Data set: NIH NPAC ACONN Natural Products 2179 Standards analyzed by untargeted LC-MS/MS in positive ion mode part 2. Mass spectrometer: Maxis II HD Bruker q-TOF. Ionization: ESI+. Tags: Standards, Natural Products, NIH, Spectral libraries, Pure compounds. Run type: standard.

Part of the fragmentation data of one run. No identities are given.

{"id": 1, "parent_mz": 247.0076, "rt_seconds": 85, "moz": [90.900, 108.916, 109.979, 125.002, 125.977, 140.998, 142.984, 143.012, 143.917, 143.984, 153.895, 157.011, 158.986, 159.008, 168.917, 168.992, 171.906, 171.983, 186.928, 187.004, 189.915, 204.939], "int": [10, 6, 4, 15, 12, 22, 4, 50, 4, 30, 24, 4, 4, 100, 32, 60, 37, 6, 66, 57, 6, 7]}

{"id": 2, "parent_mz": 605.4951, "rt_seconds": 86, "moz": [114.991, 137.925, 152.948, 155.934, 170.958, 171.956, 172.956, 173.946, 188.969, 247.935, 250.938, 321.927, 453.948, 454.937, 545.487, 545.991, 546.486, 565.967, 566.495, 566.980, 575.492, 575.994], "int": [7, 7, 47, 25, 97, 9, 8, 7, 17, 12, 5, 5, 8, 5, 100, 19, 11, 14, 11, 8, 20, 7]}

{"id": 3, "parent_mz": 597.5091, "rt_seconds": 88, "moz": [150.954, 154.987, 170.957, 236.961, 247.940, 304.882, 320.930, 342.914, 395.480, 413.905, 433.938, 451.489, 453.953, 481.488, 507.492, 519.496, 528.493, 528.993, 529.495, 537.510, 545.974, 565.975], "int": [5, 13, 14, 5, 7, 5, 6, 6, 7, 6, 8, 10, 6, 6, 15, 44, 100, 15, 9, 31, 5, 10]}

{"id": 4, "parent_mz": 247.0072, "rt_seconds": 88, "moz": [79.019, 90.905, 99.006, 125.001, 125.977, 126.926, 140.996, 143.012, 143.984, 145.005, 153.895, 158.976, 159.008, 166.910, 168.917, 168.992, 171.906, 171.974, 186.929, 187.002, 189.913, 247.003], "int": [3, 12, 4, 18, 8, 5, 31, 35, 18, 5, 11, 3, 100, 4, 23, 34, 35, 4, 55, 64, 6, 4]}

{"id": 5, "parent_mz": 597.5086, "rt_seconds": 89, "moz": [122.002, 152.947, 154.991, 170.959, 247.936, 321.932, 413.423, 442.501, 451.493, 453.954, 489.481, 498.496, 519.496, 519.993, 525.641, 528.497, 528.990, 529.495, 537.492, 545.986, 546.965, 565.969], "int": [7, 9, 13, 17, 10, 10, 7, 9, 25, 7, 8, 8, 46, 15, 7, 100, 45, 16, 14, 8, 9, 30]}

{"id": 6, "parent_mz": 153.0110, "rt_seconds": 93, "moz": [72.932, 78.994, 90.947, 90.981, 93.980, 97.008, 99.014, 101.013, 102.920, 104.995, 108.991, 109.013, 110.019, 118.017, 122.971, 123.009, 126.925, 139.000, 140.979, 141.019, 141.987, 150.966], "int": [8, 49, 8, 9, 11, 100, 11, 20, 7, 22, 11, 23, 37, 21, 30, 32, 9, 9, 24, 23, 25, 9]}

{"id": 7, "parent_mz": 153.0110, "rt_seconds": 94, "moz": [78.995, 79.021, 88.997, 90.949, 90.973, 97.009, 98.015, 101.014, 104.996, 108.990, 110.020, 111.009, 118.989, 122.970, 123.009, 124.984, 132.014, 138.996, 140.978, 141.017, 141.991, 142.983], "int": [17, 15, 8, 5, 4, 100, 4, 13, 9, 5, 15, 6, 5, 6, 23, 4, 9, 6, 10, 17, 27, 5]}

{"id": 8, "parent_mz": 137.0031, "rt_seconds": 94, "moz": [76.998, 77.986, 78.997, 80.010, 85.968, 86.002, 86.992, 87.062, 87.991, 90.948, 95.009, 95.979, 96.000, 96.908, 96.999, 104.014, 107.992, 116.007, 117.913, 120.005, 134.982], "int": [7, 13, 4, 5, 4, 21, 68, 7, 8, 5, 100, 4, 61, 4, 4, 59, 9, 16, 3, 4, 4]}

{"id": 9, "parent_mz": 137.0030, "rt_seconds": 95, "moz": [69.990, 76.999, 77.988, 79.019, 86.002, 86.991, 87.996, 90.871, 94.988, 95.010, 95.998, 97.004, 98.003, 100.000, 104.015, 105.004, 106.007, 109.985, 116.008, 118.948, 120.971, 125.012], "int": [6, 7, 39, 4, 32, 100, 4, 4, 6, 75, 66, 17, 4, 5, 54, 8, 5, 8, 23, 7, 5, 9]}

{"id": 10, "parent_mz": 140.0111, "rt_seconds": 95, "moz": [78.996, 79.020, 87.004, 88.990, 95.964, 96.006, 97.006, 99.005, 101.996, 106.990, 109.012, 110.011, 117.013, 118.017, 122.971, 124.016, 124.967, 125.005, 125.964, 127.951, 128.005, 132.996], "int": [43, 8, 12, 9, 11, 18, 100, 75, 26, 11, 10, 8, 13, 10, 18, 10, 35, 8, 13, 10, 12, 11]}

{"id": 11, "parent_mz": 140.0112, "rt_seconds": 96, "moz": [78.996, 79.019, 80.988, 90.991, 91.970, 93.991, 97.008, 97.995, 98.973, 99.003, 107.961, 108.987, 109.981, 110.010, 116.984, 118.982, 122.970, 123.979, 124.965, 124.987, 125.961, 131.994], "int": [25, 12, 12, 5, 5, 7, 100, 4, 4, 54, 5, 4, 6, 7, 4, 7, 6, 7, 28, 5, 15, 6]}

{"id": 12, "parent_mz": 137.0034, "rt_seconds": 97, "moz": [77.973, 77.988, 78.009, 86.003, 86.992, 87.097, 87.927, 90.947, 90.989, 95.010, 95.877, 95.999, 96.995, 99.006, 102.950, 104.015, 107.001, 107.989, 108.026, 116.006, 118.996, 125.008], "int": [3, 9, 3, 27, 57, 4, 3, 3, 4, 100, 3, 76, 4, 5, 3, 21, 6, 4, 4, 17, 3, 4]}

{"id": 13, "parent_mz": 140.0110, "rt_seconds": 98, "moz": [78.998, 79.978, 80.993, 90.986, 97.007, 97.997, 98.974, 99.004, 101.000, 109.978, 110.013, 115.018, 117.015, 119.021, 122.965, 122.988, 124.969, 125.001, 125.956, 125.980, 127.000, 129.964], "int": [29, 5, 22, 7, 50, 9, 9, 100, 8, 5, 8, 13, 22, 12, 9, 6, 17, 7, 8, 12, 4, 4]}

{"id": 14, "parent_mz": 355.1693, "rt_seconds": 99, "moz": [189.072, 205.064, 206.075, 217.067, 234.066, 245.061, 249.093, 263.074, 277.086, 278.087, 280.099, 292.083, 295.102, 307.096, 308.093, 308.131, 309.109, 322.110, 323.115, 324.121, 338.139, 339.139], "int": [8, 5, 4, 4, 14, 4, 11, 6, 23, 4, 8, 4, 4, 11, 15, 6, 7, 16, 12, 7, 100, 17]}

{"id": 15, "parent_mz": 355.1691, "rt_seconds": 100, "moz": [189.072, 205.066, 217.065, 234.069, 235.077, 247.074, 249.092, 250.092, 263.069, 265.086, 277.087, 280.099, 280.133, 295.100, 307.093, 308.093, 308.129, 322.109, 323.116, 324.124, 338.139, 339.144], "int": [4, 8, 5, 17, 5, 5, 11, 4, 4, 4, 24, 8, 4, 4, 9, 17, 7, 14, 12, 7, 100, 15]}

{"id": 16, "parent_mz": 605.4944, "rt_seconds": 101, "moz": [123.993, 137.923, 150.952, 152.948, 153.011, 155.931, 170.959, 171.959, 172.956, 173.944, 188.968, 247.938, 321.931, 536.484, 544.493, 545.491, 545.989, 546.486, 565.959, 566.479, 575.495, 575.991], "int": [5, 10, 7, 48, 5, 12, 100, 6, 5, 6, 17, 11, 6, 17, 5, 77, 18, 10, 8, 8, 7, 7]}

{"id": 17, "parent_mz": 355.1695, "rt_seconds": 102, "moz": [189.071, 216.972, 234.070, 235.074, 249.091, 250.083, 262.066, 263.057, 277.085, 280.092, 280.128, 294.961, 295.097, 306.114, 307.090, 308.093, 308.129, 322.107, 323.112, 324.122, 338.138, 339.140], "int": [5, 5, 13, 8, 7, 5, 6, 5, 19, 8, 5, 6, 6, 5, 15, 11, 12, 18, 18, 7, 100, 10]}

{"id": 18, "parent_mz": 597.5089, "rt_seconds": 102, "moz": [155.940, 170.955, 172.996, 321.927, 433.937, 443.491, 451.487, 451.949, 453.960, 489.486, 507.505, 511.808, 519.494, 519.990, 528.452, 528.499, 528.996, 529.490, 529.992, 537.504, 537.993, 565.973], "int": [8, 8, 15, 9, 10, 5, 6, 7, 7, 6, 7, 5, 37, 7, 8, 100, 25, 11, 5, 8, 6, 8]}

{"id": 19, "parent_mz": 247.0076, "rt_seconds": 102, "moz": [90.903, 108.915, 109.910, 125.003, 125.974, 126.925, 127.990, 140.998, 143.013, 143.984, 153.894, 157.013, 159.007, 168.920, 168.994, 171.907, 186.929, 187.001, 187.929, 189.916, 191.912, 218.979], "int": [26, 7, 5, 18, 8, 5, 5, 19, 45, 35, 30, 6, 100, 19, 26, 61, 52, 37, 5, 25, 4, 4]}

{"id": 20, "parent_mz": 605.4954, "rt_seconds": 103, "moz": [137.923, 150.953, 152.948, 155.937, 168.961, 170.959, 171.960, 173.946, 188.967, 247.934, 453.946, 489.484, 527.476, 536.485, 544.490, 545.487, 545.991, 546.485, 565.960, 566.994, 575.493, 575.988], "int": [8, 7, 50, 26, 8, 100, 5, 15, 14, 10, 5, 7, 6, 15, 4, 67, 34, 6, 12, 6, 6, 5]}

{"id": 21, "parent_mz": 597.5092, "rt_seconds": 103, "moz": [95.011, 136.973, 149.951, 154.985, 170.961, 172.998, 188.969, 254.970, 321.929, 451.504, 452.000, 481.032, 498.494, 507.492, 519.492, 519.736, 520.003, 523.943, 528.497, 528.986, 529.492, 557.523], "int": [4, 4, 4, 7, 5, 8, 6, 6, 4, 5, 8, 4, 6, 6, 14, 4, 6, 4, 100, 10, 8, 5]}

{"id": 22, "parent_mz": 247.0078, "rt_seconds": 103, "moz": [90.902, 99.000, 108.913, 109.978, 125.000, 125.975, 127.989, 140.996, 143.011, 143.985, 145.015, 153.895, 159.007, 168.918, 168.990, 171.905, 171.982, 186.928, 187.003, 188.925, 189.914, 204.936], "int": [18, 6, 5, 11, 12, 5, 5, 27, 54, 58, 5, 24, 100, 28, 36, 39, 7, 86, 88, 7, 7, 8]}

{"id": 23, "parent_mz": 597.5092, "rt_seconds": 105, "moz": [136.977, 152.954, 154.986, 170.957, 172.996, 250.910, 395.465, 443.004, 480.473, 498.500, 499.021, 507.492, 519.497, 527.084, 528.500, 528.997, 529.501, 540.007, 545.483, 545.958, 565.967, 566.981], "int": [10, 4, 9, 11, 5, 4, 4, 4, 4, 10, 5, 10, 26, 5, 100, 11, 8, 4, 9, 7, 6, 6]}

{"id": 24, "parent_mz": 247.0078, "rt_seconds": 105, "moz": [78.996, 90.903, 108.915, 109.981, 125.002, 125.974, 126.003, 126.923, 140.997, 142.988, 143.013, 143.983, 153.893, 159.008, 160.006, 168.917, 168.992, 171.905, 186.928, 187.003, 189.916, 204.941], "int": [4, 17, 10, 3, 32, 8, 3, 4, 9, 4, 34, 43, 40, 100, 6, 16, 38, 50, 49, 95, 21, 5]}

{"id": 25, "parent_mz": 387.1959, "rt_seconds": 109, "moz": [96.080, 118.066, 130.065, 132.045, 132.081, 142.065, 158.061, 160.076, 161.080, 184.101, 187.089, 201.103, 241.135, 253.134, 255.150, 267.147, 281.165, 327.171, 328.174, 343.165, 369.181, 387.192], "int": [4, 1, 1, 3, 5, 2, 1, 23, 3, 2, 2, 4, 2, 1, 2, 1, 1, 24, 4, 2, 3, 100]}

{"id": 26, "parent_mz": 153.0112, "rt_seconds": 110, "moz": [74.931, 78.997, 79.019, 81.006, 84.069, 88.992, 90.978, 97.007, 101.015, 104.995, 108.969, 108.988, 109.010, 110.020, 118.017, 122.970, 123.009, 124.986, 127.002, 140.980, 141.015, 141.987], "int": [8, 15, 8, 6, 6, 6, 7, 100, 33, 10, 7, 5, 13, 29, 11, 9, 34, 6, 12, 17, 23, 17]}

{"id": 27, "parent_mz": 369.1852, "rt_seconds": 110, "moz": [219.081, 220.089, 232.088, 247.075, 248.084, 263.074, 263.107, 278.095, 279.096, 291.103, 292.101, 306.112, 321.112, 322.109, 322.144, 323.112, 336.124, 337.131, 338.137, 352.155, 353.157, 369.182], "int": [8, 6, 6, 5, 9, 6, 12, 9, 5, 15, 8, 7, 10, 22, 9, 5, 13, 14, 6, 100, 15, 6]}

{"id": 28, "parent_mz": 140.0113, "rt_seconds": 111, "moz": [78.995, 80.994, 88.964, 90.989, 92.982, 93.980, 97.008, 99.003, 101.003, 104.957, 106.956, 109.981, 110.009, 115.005, 117.015, 119.012, 122.017, 122.986, 124.966, 125.000, 125.973, 129.969], "int": [22, 7, 7, 8, 29, 14, 100, 81, 13, 8, 5, 10, 9, 10, 17, 7, 9, 9, 17, 13, 14, 13]}

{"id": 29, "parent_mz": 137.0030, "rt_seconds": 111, "moz": [69.980, 74.002, 77.988, 78.011, 78.066, 78.992, 82.006, 86.002, 86.993, 87.919, 87.994, 93.046, 95.009, 95.999, 97.005, 99.011, 102.955, 104.016, 109.990, 116.005, 120.966, 125.012], "int": [4, 4, 23, 3, 5, 7, 3, 28, 68, 3, 13, 4, 100, 76, 10, 5, 3, 41, 5, 4, 3, 8]}

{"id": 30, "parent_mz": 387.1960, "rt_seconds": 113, "moz": [74.929, 118.066, 132.045, 136.972, 142.063, 154.986, 160.077, 161.076, 172.999, 184.098, 188.968, 201.104, 230.915, 230.956, 233.001, 248.969, 255.154, 310.244, 327.172, 343.161, 369.176, 387.190], "int": [16, 21, 11, 13, 11, 19, 28, 12, 9, 18, 25, 13, 11, 15, 12, 45, 14, 8, 33, 17, 26, 100]}

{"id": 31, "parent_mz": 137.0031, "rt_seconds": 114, "moz": [74.010, 74.973, 77.986, 80.014, 85.992, 86.004, 86.993, 87.930, 90.886, 92.912, 94.985, 95.010, 96.000, 97.003, 98.920, 102.957, 104.014, 107.002, 109.997, 116.005, 116.989, 125.012], "int": [3, 3, 14, 3, 5, 12, 46, 2, 3, 3, 3, 100, 65, 9, 3, 4, 37, 7, 2, 14, 2, 5]}

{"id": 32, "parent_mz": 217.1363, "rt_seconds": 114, "moz": [86.001, 87.998, 97.008, 108.083, 112.060, 117.998, 124.058, 131.065, 132.071, 138.073, 139.077, 141.990, 150.129, 157.013, 182.075, 184.090, 196.089, 201.126, 209.096, 210.103, 211.114, 217.135], "int": [17, 18, 32, 15, 19, 18, 16, 15, 27, 24, 57, 20, 14, 46, 27, 21, 16, 16, 17, 100, 17, 89]}

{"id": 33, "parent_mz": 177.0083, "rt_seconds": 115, "moz": [76.997, 77.987, 79.022, 86.003, 86.993, 87.997, 95.009, 96.007, 97.005, 97.998, 104.015, 105.012, 107.997, 108.995, 116.006, 117.004, 118.001, 118.996, 125.010, 126.010, 146.008, 147.008], "int": [3, 6, 3, 22, 14, 6, 100, 36, 7, 3, 57, 10, 4, 4, 29, 16, 10, 3, 9, 13, 5, 5]}

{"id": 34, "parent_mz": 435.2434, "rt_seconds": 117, "moz": [79.053, 134.097, 136.116, 139.076, 194.119, 210.105, 224.119, 225.125, 237.126, 238.133, 239.134, 250.096, 251.141, 282.122, 283.128, 338.143, 345.206, 356.151, 417.235, 418.238, 419.238, 435.240], "int": [4, 3, 4, 8, 27, 4, 80, 13, 43, 48, 7, 3, 4, 15, 4, 4, 17, 6, 4, 100, 15, 46]}

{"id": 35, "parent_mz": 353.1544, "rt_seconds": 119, "moz": [169.078, 180.080, 206.093, 221.108, 222.119, 234.069, 234.092, 240.101, 249.098, 249.138, 250.141, 275.155, 277.134, 277.170, 278.136, 309.159, 310.163, 321.160, 322.165, 335.137, 336.145, 353.150], "int": [9, 11, 6, 14, 5, 6, 19, 8, 8, 49, 7, 7, 35, 5, 10, 23, 4, 100, 12, 30, 6, 41]}

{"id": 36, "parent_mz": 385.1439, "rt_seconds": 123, "moz": [152.072, 158.061, 160.078, 167.097, 172.040, 190.051, 211.063, 218.046, 239.064, 265.097, 277.099, 279.112, 282.077, 291.113, 307.109, 310.073, 325.105, 335.101, 349.119, 367.130, 368.136, 385.141], "int": [16, 11, 16, 11, 10, 100, 13, 18, 8, 18, 10, 10, 9, 23, 13, 10, 7, 14, 15, 80, 18, 84]}

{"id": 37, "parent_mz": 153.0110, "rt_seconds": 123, "moz": [78.995, 79.022, 88.992, 92.010, 97.007, 100.997, 101.015, 104.996, 106.973, 108.990, 109.011, 110.020, 116.992, 118.017, 120.989, 122.969, 123.008, 139.001, 140.979, 141.015, 142.999, 150.962], "int": [28, 9, 12, 6, 100, 6, 17, 14, 7, 10, 16, 29, 7, 44, 8, 8, 10, 11, 27, 17, 6, 9]}

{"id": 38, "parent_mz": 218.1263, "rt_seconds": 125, "moz": [82.058, 97.008, 99.000, 99.057, 120.078, 125.061, 125.973, 129.050, 132.967, 135.006, 140.999, 143.066, 143.986, 157.017, 157.079, 159.008, 180.120, 196.084, 209.094, 209.123, 210.104, 218.126], "int": [5, 9, 10, 5, 6, 6, 13, 5, 7, 7, 11, 6, 43, 13, 11, 100, 8, 6, 9, 19, 26, 8]}

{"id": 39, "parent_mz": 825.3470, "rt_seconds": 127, "moz": [323.176, 324.179, 355.202, 356.205], "int": [51, 9, 100, 19]}

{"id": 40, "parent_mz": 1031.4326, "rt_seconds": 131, "moz": [163.041, 206.118, 233.058, 257.240, 291.109, 321.157, 325.142, 337.071, 337.160, 359.137, 360.141, 363.167, 377.146, 379.150, 438.218, 587.182, 649.334, 652.189, 695.278, 696.304, 819.940, 991.865], "int": [4, 8, 4, 5, 4, 5, 5, 5, 6, 100, 9, 4, 49, 8, 6, 4, 4, 4, 13, 6, 6, 4]}

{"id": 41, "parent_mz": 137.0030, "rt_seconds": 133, "moz": [74.009, 76.994, 77.965, 77.987, 86.004, 86.884, 86.992, 87.102, 87.927, 95.009, 95.941, 95.999, 97.001, 99.006, 102.953, 104.014, 105.015, 106.980, 107.990, 116.007, 117.998, 125.011], "int": [6, 2, 3, 12, 27, 3, 73, 3, 8, 63, 2, 100, 14, 3, 7, 40, 3, 2, 7, 17, 3, 8]}

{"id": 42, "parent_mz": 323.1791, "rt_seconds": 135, "moz": [106.066, 131.071, 133.089, 148.113, 160.077, 162.092, 174.092, 186.090, 188.098, 198.088, 200.104, 210.091, 236.107, 251.116, 252.102, 252.131, 253.137, 277.138, 280.142, 295.144, 305.166, 323.176], "int": [2, 3, 2, 8, 10, 3, 11, 4, 3, 2, 2, 3, 2, 2, 3, 2, 3, 2, 3, 7, 2, 100]}

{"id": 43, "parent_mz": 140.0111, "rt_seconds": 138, "moz": [78.996, 80.990, 90.967, 90.986, 96.968, 97.008, 98.002, 99.004, 99.997, 101.015, 104.958, 108.972, 108.989, 110.006, 115.021, 117.017, 118.971, 122.946, 124.966, 125.974, 126.992, 127.947], "int": [76, 17, 10, 11, 13, 100, 12, 79, 18, 17, 14, 10, 12, 33, 11, 10, 10, 10, 77, 29, 9, 21]}

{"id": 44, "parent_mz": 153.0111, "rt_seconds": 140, "moz": [74.981, 78.997, 79.020, 85.992, 88.985, 92.008, 94.982, 97.007, 100.992, 101.014, 104.996, 106.973, 108.978, 109.010, 110.020, 118.021, 122.969, 123.007, 132.016, 140.980, 141.016, 141.987], "int": [7, 46, 8, 16, 8, 8, 14, 100, 9, 51, 21, 11, 15, 8, 27, 24, 19, 66, 12, 32, 21, 15]}

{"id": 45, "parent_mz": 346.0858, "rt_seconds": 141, "moz": [149.024, 172.040, 173.041, 190.051, 191.053, 199.051, 205.077, 248.064, 261.067, 263.083, 272.059, 273.064, 288.077, 291.075, 301.061, 302.068, 316.074, 317.057, 319.067, 330.064, 331.068, 346.082], "int": [3, 30, 4, 35, 5, 22, 2, 2, 5, 4, 6, 4, 5, 2, 10, 7, 3, 4, 3, 36, 7, 100]}

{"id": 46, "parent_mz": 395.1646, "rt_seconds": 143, "moz": [188.069, 197.015, 206.083, 215.023, 275.025, 275.098, 290.082, 304.055, 305.067, 306.077, 318.072, 320.091, 322.106, 333.096, 334.066, 335.072, 348.088, 349.095, 350.102, 363.098, 364.119, 365.125], "int": [7, 7, 6, 15, 5, 7, 5, 6, 22, 13, 6, 7, 6, 5, 5, 5, 17, 34, 9, 13, 100, 9]}

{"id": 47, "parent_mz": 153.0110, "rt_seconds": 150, "moz": [74.929, 78.996, 85.062, 88.991, 90.945, 90.979, 94.975, 97.008, 101.015, 104.954, 104.993, 111.065, 117.000, 118.019, 122.970, 123.977, 131.018, 138.997, 140.950, 140.979, 141.017, 142.995], "int": [6, 32, 6, 10, 8, 5, 5, 100, 16, 7, 13, 4, 4, 8, 5, 8, 10, 7, 5, 17, 23, 8]}

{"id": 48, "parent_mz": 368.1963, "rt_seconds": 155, "moz": [108.080, 122.098, 124.112, 125.117, 144.081, 152.108, 208.116, 253.106, 266.117, 280.132, 294.149, 321.164, 322.173, 323.175, 327.134, 351.207, 359.188], "int": [2, 2, 100, 8, 7, 2, 2, 3, 7, 6, 3, 2, 3, 3, 2, 20, 3]}

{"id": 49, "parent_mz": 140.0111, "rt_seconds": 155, "moz": [76.961, 78.103, 78.996, 80.996, 87.997, 88.991, 92.972, 97.008, 98.012, 99.004, 105.958, 108.969, 110.015, 117.011, 118.017, 118.981, 119.016, 123.964, 123.979, 124.966, 125.001, 131.994], "int": [16, 23, 20, 22, 16, 30, 18, 94, 16, 100, 14, 12, 14, 12, 17, 17, 19, 17, 16, 50, 27, 20]}

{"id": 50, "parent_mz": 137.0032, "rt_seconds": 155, "moz": [76.993, 77.987, 85.967, 86.002, 86.993, 87.998, 90.000, 94.977, 95.009, 95.999, 97.007, 99.004, 102.858, 104.015, 105.005, 107.001, 108.010, 109.985, 115.977, 116.007, 116.994, 125.013], "int": [8, 20, 2, 25, 100, 8, 5, 3, 61, 70, 13, 3, 3, 44, 9, 4, 3, 2, 3, 10, 7, 7]}

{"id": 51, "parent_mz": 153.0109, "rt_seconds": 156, "moz": [72.939, 78.988, 88.992, 97.007, 99.007, 101.015, 104.958, 104.998, 106.975, 109.011, 110.020, 114.004, 115.018, 118.015, 122.970, 123.008, 123.977, 134.982, 139.001, 140.984, 141.018, 151.191], "int": [8, 6, 4, 100, 5, 43, 6, 8, 9, 14, 38, 14, 10, 15, 5, 45, 9, 7, 12, 18, 28, 7]}

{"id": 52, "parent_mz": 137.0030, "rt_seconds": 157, "moz": [69.984, 76.998, 77.986, 78.985, 79.021, 80.014, 85.886, 86.002, 86.886, 86.992, 95.009, 95.998, 97.001, 99.005, 99.999, 102.952, 104.015, 107.987, 108.996, 115.982, 116.007, 125.018], "int": [3, 3, 35, 4, 3, 6, 4, 13, 5, 57, 81, 100, 8, 3, 4, 6, 78, 3, 3, 4, 24, 3]}

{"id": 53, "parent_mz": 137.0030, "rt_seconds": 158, "moz": [77.001, 77.066, 77.988, 79.013, 86.003, 86.107, 86.992, 87.027, 87.929, 88.000, 91.985, 95.010, 95.998, 103.862, 104.015, 105.013, 107.001, 108.009, 111.006, 116.007, 120.968, 125.010], "int": [5, 6, 14, 4, 21, 3, 83, 7, 9, 11, 3, 100, 91, 4, 57, 3, 7, 7, 4, 22, 6, 9]}

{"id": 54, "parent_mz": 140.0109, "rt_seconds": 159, "moz": [78.997, 80.991, 81.044, 87.989, 90.989, 97.006, 98.000, 99.004, 110.010, 118.983, 119.014, 120.990, 122.985, 124.965, 125.002, 126.984, 127.949, 128.997, 135.971], "int": [41, 10, 9, 5, 23, 100, 14, 43, 18, 11, 10, 8, 6, 62, 42, 5, 5, 22, 9]}

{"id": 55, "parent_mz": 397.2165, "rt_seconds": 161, "moz": [174.093, 188.108, 196.075, 198.092, 200.107, 211.105, 212.110, 237.114, 238.123, 250.127, 251.130, 252.137, 266.121, 266.155, 280.094, 294.150, 310.143, 311.145, 322.111, 354.169, 355.169, 397.212], "int": [4, 5, 4, 5, 4, 4, 6, 5, 5, 7, 6, 5, 4, 6, 5, 10, 27, 6, 5, 19, 5, 100]}

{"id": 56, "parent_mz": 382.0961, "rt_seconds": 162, "moz": [149.025, 167.072, 182.099, 188.070, 189.076, 206.083, 207.088, 237.068, 242.120, 264.068, 276.061, 291.054, 292.070, 308.090, 320.053, 321.065, 323.173, 348.049, 349.059, 364.084, 365.085, 382.092], "int": [6, 5, 10, 55, 11, 83, 10, 5, 16, 14, 8, 12, 9, 5, 25, 8, 13, 23, 6, 100, 21, 61]}

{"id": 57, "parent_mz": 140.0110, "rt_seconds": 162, "moz": [78.959, 78.997, 80.992, 81.018, 86.993, 90.978, 93.977, 96.971, 97.008, 99.003, 101.995, 106.957, 110.012, 118.978, 122.950, 122.967, 124.965, 125.001, 125.972, 126.981, 137.012, 137.996], "int": [4, 34, 45, 11, 29, 6, 11, 8, 100, 87, 22, 4, 10, 5, 7, 6, 53, 13, 12, 4, 10, 7]}

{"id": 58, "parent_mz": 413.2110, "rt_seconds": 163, "moz": [174.091, 211.098, 249.116, 252.138, 262.122, 264.138, 265.134, 269.103, 278.146, 291.131, 293.162, 307.182, 310.143, 323.141, 334.169, 354.173, 365.191, 366.196, 367.195, 396.203, 397.207, 413.208], "int": [8, 9, 11, 11, 9, 30, 12, 14, 9, 13, 12, 30, 12, 8, 18, 16, 15, 31, 9, 52, 9, 100]}

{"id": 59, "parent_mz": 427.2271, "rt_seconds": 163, "moz": [120.085, 188.105, 225.103, 238.088, 249.118, 250.120, 251.095, 251.126, 264.143, 265.146, 269.106, 270.113, 279.154, 292.134, 293.137, 293.165, 294.174, 324.157, 335.176, 351.135, 367.196, 427.224], "int": [5, 5, 5, 19, 7, 6, 5, 5, 7, 11, 5, 5, 5, 6, 5, 5, 6, 16, 9, 12, 7, 100]}

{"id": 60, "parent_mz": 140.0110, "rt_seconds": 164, "moz": [78.997, 80.992, 88.016, 88.992, 90.988, 92.996, 97.009, 97.991, 98.012, 99.003, 101.989, 106.954, 109.016, 110.985, 113.019, 117.015, 122.944, 122.984, 124.966, 125.935, 125.974, 127.966], "int": [24, 25, 7, 20, 6, 8, 100, 9, 8, 97, 11, 7, 11, 21, 5, 8, 6, 7, 17, 6, 20, 6]}

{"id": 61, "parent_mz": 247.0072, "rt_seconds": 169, "moz": [90.903, 108.914, 125.001, 125.973, 126.926, 127.998, 140.998, 143.012, 143.984, 153.894, 159.007, 160.012, 168.917, 168.993, 171.907, 171.976, 172.903, 173.903, 186.929, 187.003, 189.917, 204.938], "int": [6, 7, 23, 5, 4, 4, 26, 58, 36, 26, 100, 7, 24, 40, 40, 3, 6, 3, 60, 93, 13, 7]}

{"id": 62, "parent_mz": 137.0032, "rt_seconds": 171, "moz": [76.998, 77.987, 78.009, 78.982, 80.012, 86.004, 86.992, 87.926, 87.999, 95.008, 95.999, 97.007, 99.006, 104.015, 105.011, 107.003, 108.010, 116.007, 117.009, 120.965, 125.011, 126.978], "int": [10, 28, 4, 3, 3, 30, 68, 5, 7, 83, 100, 12, 5, 48, 3, 5, 4, 14, 4, 4, 10, 3]}

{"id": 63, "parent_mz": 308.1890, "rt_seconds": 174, "moz": [74.930, 80.053, 85.027, 95.051, 105.041, 105.053, 105.071, 119.085, 140.077, 142.078, 143.086, 145.104, 152.946, 159.118, 170.956, 172.952, 173.942, 188.967, 202.105, 230.963, 248.970, 308.190], "int": [69, 9, 7, 10, 7, 9, 24, 14, 7, 9, 9, 9, 59, 11, 100, 7, 14, 87, 7, 14, 29, 10]}
